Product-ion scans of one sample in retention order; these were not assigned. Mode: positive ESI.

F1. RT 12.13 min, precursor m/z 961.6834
[301.212, 134],[399.190, 206],[400.189, 39],[535.472, 60],[549.491, 30],[563.502, 1000],[564.505, 427],[565.508, 92]

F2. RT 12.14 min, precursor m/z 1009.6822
[421.172, 222],[429.173, 125],[447.187, 1000],[448.188, 98],[589.522, 183],[683.460, 171],[1005.650, 151],[1006.634, 110],[1006.670, 167],[1009.696, 306]

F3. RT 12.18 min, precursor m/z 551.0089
[242.829, 629],[242.851, 755],[324.143, 615],[347.032, 713],[359.975, 1000],[384.970, 615],[397.965, 678],[423.458, 804],[441.959, 902],[479.465, 657]

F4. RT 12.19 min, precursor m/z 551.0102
[209.967, 731],[260.961, 658],[308.959, 624],[334.032, 611],[352.098, 645],[441.471, 819],[451.475, 745],[472.013, 658],[472.986, 645],[545.956, 1000]

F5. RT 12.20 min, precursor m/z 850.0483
[199.094, 55],[299.256, 221],[426.240, 56],[428.751, 63],[444.958, 53],[577.515, 67],[580.185, 62],[639.883, 54],[807.995, 1000],[809.003, 300]

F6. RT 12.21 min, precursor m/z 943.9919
[339.332, 105],[394.225, 103],[572.688, 104],[682.630, 271],[683.624, 163],[684.646, 103],[697.668, 110],[856.047, 107],[925.868, 106],[943.992, 1000]

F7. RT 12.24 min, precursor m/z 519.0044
[312.963, 483],[320.827, 322],[330.966, 300],[395.483, 344],[424.474, 777],[433.482, 311],[442.491, 341],[451.487, 1000],[460.499, 302],[498.501, 467]

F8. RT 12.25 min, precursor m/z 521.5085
[368.964, 421],[386.980, 424],[395.483, 785],[404.488, 752],[424.468, 1000],[442.493, 507],[450.541, 328],[460.491, 474],[463.724, 372],[498.480, 328]

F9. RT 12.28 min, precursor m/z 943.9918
[211.203, 38],[445.174, 42],[573.909, 40],[595.146, 37],[611.054, 44],[701.676, 47],[764.392, 40],[772.858, 50],[922.013, 101],[943.990, 1000]

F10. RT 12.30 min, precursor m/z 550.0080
[214.922, 636],[274.951, 583],[304.857, 717],[376.458, 572],[397.235, 749],[415.979, 1000],[431.941, 636],[489.143, 562],[505.872, 786],[508.886, 749]

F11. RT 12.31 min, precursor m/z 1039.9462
[723.700, 179],[770.182, 202],[830.274, 178],[922.017, 393],[977.946, 768],[995.957, 527],[1021.908, 445],[1021.950, 458],[1022.940, 297],[1039.938, 1000]

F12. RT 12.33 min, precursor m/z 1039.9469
[230.889, 186],[814.530, 233],[868.508, 265],[922.009, 265],[977.917, 195],[995.961, 715],[1005.958, 210],[1021.941, 731],[1022.943, 229],[1039.944, 1000]

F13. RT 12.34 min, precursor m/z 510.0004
[312.385, 285],[321.978, 385],[368.761, 244],[370.901, 273],[386.477, 383],[387.442, 256],[395.482, 1000],[433.485, 324],[442.478, 329],[489.491, 307]

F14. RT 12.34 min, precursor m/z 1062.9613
[977.941, 505],[995.955, 1000],[996.954, 320],[1005.952, 313],[1021.935, 758],[1022.010, 391],[1023.930, 269],[1039.945, 990],[1040.934, 293],[1040.987, 273]

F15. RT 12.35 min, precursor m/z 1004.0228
[217.909, 107],[323.956, 115],[335.925, 109],[824.518, 105],[831.041, 166],[885.729, 90],[921.974, 101],[922.008, 94],[943.989, 1000],[944.992, 196]

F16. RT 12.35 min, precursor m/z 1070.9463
[1005.962, 152],[1011.902, 1000],[1012.905, 227],[1013.894, 322],[1029.902, 819],[1030.903, 191],[1031.917, 452],[1047.918, 278],[1049.944, 294],[1066.990, 152]

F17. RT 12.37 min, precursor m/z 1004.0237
[230.890, 114],[432.788, 139],[756.074, 126],[820.745, 104],[825.871, 114],[864.026, 98],[922.011, 258],[943.988, 1000],[944.990, 219],[983.951, 108]

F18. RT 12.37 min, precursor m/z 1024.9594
[943.998, 342],[983.925, 410],[985.948, 227],[1001.941, 1000],[1002.945, 323],[1003.937, 422],[1003.984, 238],[1005.967, 405],[1011.960, 234],[1024.961, 275]

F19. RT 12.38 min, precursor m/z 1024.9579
[484.701, 123],[768.088, 92],[921.994, 120],[983.927, 404],[1001.935, 1000],[1002.934, 154],[1003.932, 720],[1005.968, 143],[1011.918, 204],[1024.946, 147]

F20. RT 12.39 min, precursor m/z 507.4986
[339.980, 527],[395.484, 1000],[399.705, 297],[423.471, 276],[424.473, 662],[439.803, 339],[442.989, 532],[451.489, 457],[480.477, 385],[492.693, 297]

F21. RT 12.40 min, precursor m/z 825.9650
[294.789, 79],[397.365, 67],[516.500, 67],[526.769, 64],[590.711, 75],[633.125, 82],[645.003, 104],[669.438, 73],[693.970, 70],[825.972, 1000]

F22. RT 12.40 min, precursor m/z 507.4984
[339.983, 415],[374.849, 415],[377.966, 604],[395.487, 907],[407.287, 507],[424.475, 1000],[424.969, 470],[442.485, 559],[442.759, 418],[451.487, 478]

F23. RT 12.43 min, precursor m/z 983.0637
[388.894, 85],[482.828, 87],[651.215, 89],[749.920, 94],[815.134, 111],[845.481, 96],[870.533, 95],[922.010, 1000],[923.005, 312],[959.811, 87]

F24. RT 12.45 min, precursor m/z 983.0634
[553.873, 99],[708.546, 103],[747.650, 92],[781.763, 85],[797.102, 76],[828.466, 98],[922.010, 1000],[923.013, 366],[924.059, 91],[949.995, 120]

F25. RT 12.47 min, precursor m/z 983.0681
[223.170, 78],[441.380, 95],[483.866, 74],[576.630, 77],[749.998, 83],[767.931, 78],[778.928, 86],[789.999, 101],[922.011, 1000],[923.022, 267]

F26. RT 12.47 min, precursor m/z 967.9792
[409.946, 109],[680.663, 109],[813.324, 91],[821.385, 93],[847.424, 86],[873.749, 115],[922.013, 1000],[923.017, 277],[940.965, 92],[949.972, 162]

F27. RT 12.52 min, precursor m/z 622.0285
[259.819, 110],[289.965, 151],[351.145, 112],[352.894, 157],[352.963, 106],[365.857, 128],[374.965, 164],[428.946, 164],[477.985, 149],[622.024, 1000]

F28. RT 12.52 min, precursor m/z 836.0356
[313.932, 129],[380.823, 131],[399.097, 121],[419.012, 119],[502.844, 187],[610.729, 174],[675.996, 177],[738.430, 124],[808.010, 1000],[808.993, 190]

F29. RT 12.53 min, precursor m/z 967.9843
[398.435, 125],[463.924, 125],[495.928, 141],[582.685, 135],[610.151, 184],[649.149, 128],[837.715, 145],[873.717, 125],[908.157, 128],[922.008, 1000]

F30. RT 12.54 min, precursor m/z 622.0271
[328.819, 99],[342.950, 92],[363.822, 88],[385.967, 134],[392.807, 101],[477.016, 92],[515.770, 93],[539.999, 91],[558.024, 144],[622.026, 1000]

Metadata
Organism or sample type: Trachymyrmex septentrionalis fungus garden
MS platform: maXis
Study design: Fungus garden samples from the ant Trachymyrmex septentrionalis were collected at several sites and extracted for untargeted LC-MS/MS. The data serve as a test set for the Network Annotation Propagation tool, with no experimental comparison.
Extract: dichloromethane/methanol
Material: fungus garden
Method: C18 reversed phase, ESI, maXis Q-TOF
Dataset: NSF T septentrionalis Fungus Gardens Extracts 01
